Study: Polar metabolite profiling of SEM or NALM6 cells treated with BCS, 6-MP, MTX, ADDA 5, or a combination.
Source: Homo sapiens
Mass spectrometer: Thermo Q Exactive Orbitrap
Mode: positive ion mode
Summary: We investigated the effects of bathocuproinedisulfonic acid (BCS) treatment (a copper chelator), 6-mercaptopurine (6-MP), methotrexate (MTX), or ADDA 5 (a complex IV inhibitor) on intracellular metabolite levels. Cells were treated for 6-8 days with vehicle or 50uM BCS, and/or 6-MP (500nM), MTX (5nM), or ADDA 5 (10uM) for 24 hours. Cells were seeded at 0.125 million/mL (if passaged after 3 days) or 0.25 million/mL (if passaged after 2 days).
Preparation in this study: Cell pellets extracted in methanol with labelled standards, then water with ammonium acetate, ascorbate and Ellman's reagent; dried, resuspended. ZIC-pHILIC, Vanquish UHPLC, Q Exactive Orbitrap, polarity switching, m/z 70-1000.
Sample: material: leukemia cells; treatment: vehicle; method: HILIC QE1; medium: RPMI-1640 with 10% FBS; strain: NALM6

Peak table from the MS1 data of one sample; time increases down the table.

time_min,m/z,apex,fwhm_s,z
14.96,363.010,3.5e4,20,-
14.96,448.363,3.5e4,31,-
14.96,219.174,3.2e4,24,-
15.01,114.066,9.6e4,31,-
15.04,430.000,4.0e5,18,1
15.04,434.956,1.1e5,20,-
15.04,450.930,9.0e4,15,-
15.04,472.912,6.5e4,28,-
15.04,244.088,5.0e4,102,-
15.04,709.790,4.6e4,18,-
15.04,160.133,4.0e4,26,-
15.06,456.938,4.5e5,21,1
15.06,239.027,4.1e4,46,-
15.09,158.081,4.0e4,15,-
15.09,205.060,3.4e4,36,-
15.12,125.084,1.4e5,28,-
15.12,124.091,8.2e4,13,-
15.12,124.083,6.2e4,10,-
15.15,478.920,6.3e4,24,-
15.15,252.105,4.5e4,26,-
15.15,299.073,3.7e4,11,-
15.23,152.107,3.8e4,36,-
15.28,122.060,3.3e4,16,-
15.31,168.029,3.4e4,10,-
15.34,176.139,1.8e5,57,-
15.34,410.373,9.2e4,103,-
15.34,709.935,4.4e4,11,-
15.34,167.034,3.6e4,62,-
15.34,364.023,3.4e4,39,-
15.36,444.379,2.5e5,80,-
15.36,449.337,1.1e5,118,-
15.36,412.389,8.6e4,115,-
15.36,367.093,8.6e4,46,-
15.36,116.045,7.3e4,59,-
15.36,180.109,5.5e4,38,-
15.36,88.021,4.8e4,57,-
15.36,172.116,4.4e4,25,-
15.36,214.143,4.4e4,57,-
15.36,144.102,4.3e4,80,-
15.36,227.175,4.3e4,46,-
15.36,471.269,4.0e4,16,-
15.36,248.076,4.0e4,13,-
15.36,216.195,4.0e4,59,-
15.36,354.151,3.9e4,57,-
15.36,178.061,3.9e4,21,-
15.36,110.071,3.7e4,11,-
15.36,295.211,3.7e4,33,-
15.36,100.075,3.6e4,13,-
15.36,238.180,3.6e4,25,-
15.36,145.108,3.4e4,18,-
15.36,168.138,3.3e4,13,-
15.36,118.122,3.3e4,18,-
15.39,750.995,5.9e4,21,-
15.39,193.122,3.8e4,15,-
15.39,140.107,3.5e4,20,-
15.39,201.123,3.3e4,11,-
15.42,130.086,3.6e4,16,-
15.45,164.034,3.6e4,18,-
15.50,104.107,3.8e4,34,-
15.53,207.097,2.0e5,48,-
15.53,749.993,1.5e5,28,-
15.53,165.029,5.6e4,61,-
15.53,300.216,4.6e4,31,-
15.53,157.061,4.5e4,64,-
15.53,255.100,4.4e4,42,-
15.53,186.112,3.7e4,25,-
15.53,203.223,3.7e4,16,-
15.53,175.122,3.7e4,18,-
15.53,751.989,3.5e4,16,-
15.53,261.067,3.5e4,26,-
15.53,177.127,3.4e4,13,-
15.55,445.382,7.1e4,82,-
15.55,160.133,4.4e4,18,-
15.55,136.075,4.0e4,33,-
15.55,190.034,4.0e4,25,-
15.55,225.071,3.7e4,18,-
15.55,174.997,3.6e4,18,-
15.55,450.340,3.6e4,34,-
15.55,830.968,3.5e4,15,-
15.55,155.118,3.2e4,23,-
15.58,307.267,4.6e4,72,-
15.61,151.050,5.6e4,198,-
15.61,548.228,5.2e4,143,-
15.61,118.050,4.0e4,34,-
15.61,299.073,3.4e4,13,-
15.61,211.078,3.2e4,16,-
15.64,142.948,4.7e4,125,-
15.64,216.011,3.7e4,64,-
15.66,189.087,9.5e4,49,-
15.66,249.107,4.4e4,21,-
15.66,166.086,3.7e4,105,-
15.66,227.066,3.6e4,15,-
15.66,224.055,3.4e4,18,-
15.69,800.001,2.6e5,33,-
15.69,239.027,4.3e4,59,-
15.69,363.010,4.2e4,18,-
15.69,118.090,4.1e4,18,-
15.69,159.076,3.8e4,33,-
15.69,100.039,3.6e4,16,-
15.69,145.170,3.5e4,23,-
15.72,231.097,1.1e5,11,-
15.72,242.065,4.1e4,11,-
15.72,132.065,4.0e4,41,-
15.72,709.790,3.8e4,10,-
15.75,219.174,4.3e4,70,-
15.75,182.009,3.8e4,15,-
15.75,167.106,3.4e4,41,-
15.77,246.001,3.3e4,13,-
15.80,798.998,6.7e5,33,-
15.80,825.935,4.6e4,21,-
15.80,176.082,3.7e4,43,-
15.80,158.986,3.5e4,15,-
15.80,314.196,3.4e4,47,-
15.83,800.995,1.6e5,33,1
15.83,803.953,1.5e5,31,1
15.83,179.045,4.6e4,13,-
15.83,113.034,4.5e4,26,-
15.83,118.050,3.9e4,16,-
15.83,140.045,3.3e4,16,-
15.86,145.108,4.0e4,41,-
15.86,135.055,3.7e4,31,-
15.91,109.101,3.5e4,29,-
15.96,189.196,4.2e4,92,-
15.96,236.164,4.2e4,31,-
15.99,236.123,1.1e5,87,-
15.99,206.113,7.3e4,41,-
15.99,137.050,5.1e4,88,-
15.99,193.133,4.7e4,46,-
15.99,125.038,4.5e4,97,-
15.99,88.021,4.4e4,48,-
15.99,329.112,4.1e4,49,-
15.99,110.071,3.7e4,18,-
15.99,427.166,3.7e4,64,-
16.02,118.082,4.2e4,39,-
16.02,186.112,4.0e4,11,-
16.02,104.107,3.5e4,13,-
16.05,416.001,5.3e4,77,-
16.05,237.169,4.6e4,80,-
16.05,98.096,4.3e4,85,-
16.05,364.023,4.1e4,54,-
16.05,255.100,3.7e4,10,-
16.05,140.070,3.5e4,25,-
16.07,252.144,3.5e4,10,-
16.10,168.946,3.8e4,18,-
16.10,710.220,3.8e4,18,-
16.13,118.090,4.2e4,28,-
16.16,304.899,3.6e4,26,-
16.16,140.959,3.4e4,18,-
16.18,237.108,1.0e5,43,-
16.18,709.790,7.7e4,15,-
16.18,451.010,5.3e4,13,-
16.18,240.142,4.2e4,20,-
16.18,256.983,3.8e4,10,-
16.26,710.362,4.9e4,25,-
16.26,113.034,3.7e4,15,-
16.29,219.097,6.0e4,52,-
16.32,261.121,3.7e4,20,-
16.32,136.075,3.7e4,20,-
16.35,354.336,4.1e4,97,-
16.35,118.082,3.9e4,44,-
16.35,118.050,3.6e4,30,-
16.37,322.910,5.0e4,74,-
16.37,137.096,4.5e4,21,-
16.37,403.118,4.5e4,118,-
16.37,138.066,4.2e4,54,-
16.37,96.044,4.1e4,69,-
16.40,302.246,5.2e4,23,-
16.40,215.139,4.8e4,66,-
16.40,168.138,4.6e4,25,-
16.40,242.211,4.6e4,25,-
16.40,185.184,4.4e4,59,-
16.43,135.055,3.4e4,21,-
16.46,208.169,5.4e4,107,-
16.46,304.899,3.9e4,11,-
16.46,227.127,3.7e4,21,-
16.48,445.011,5.4e4,20,-
16.48,326.105,5.1e4,82,-
16.48,227.211,4.6e4,82,-
16.48,159.076,3.7e4,11,-
16.48,220.133,3.3e4,21,-
16.51,117.070,3.8e4,10,-
16.51,273.032,3.6e4,20,-
16.51,132.065,3.3e4,18,-
16.54,421.000,2.7e5,21,-
16.54,119.081,1.8e5,51,-
16.54,425.955,8.7e4,23,-
16.54,209.164,3.9e4,48,-
16.54,173.136,3.9e4,51,-
16.54,187.180,3.9e4,16,-
16.57,447.937,5.7e4,18,-
16.57,140.070,3.8e4,48,-
16.57,100.039,3.5e4,43,-
16.59,507.260,5.1e4,200,-
16.59,167.033,5.1e4,20,-
16.59,300.216,5.1e4,61,-
16.59,126.066,4.7e4,61,-
16.59,150.018,4.6e4,165,-
16.59,137.096,4.2e4,36,-
16.59,274.944,4.0e4,20,-
16.62,249.108,3.3e4,8,-
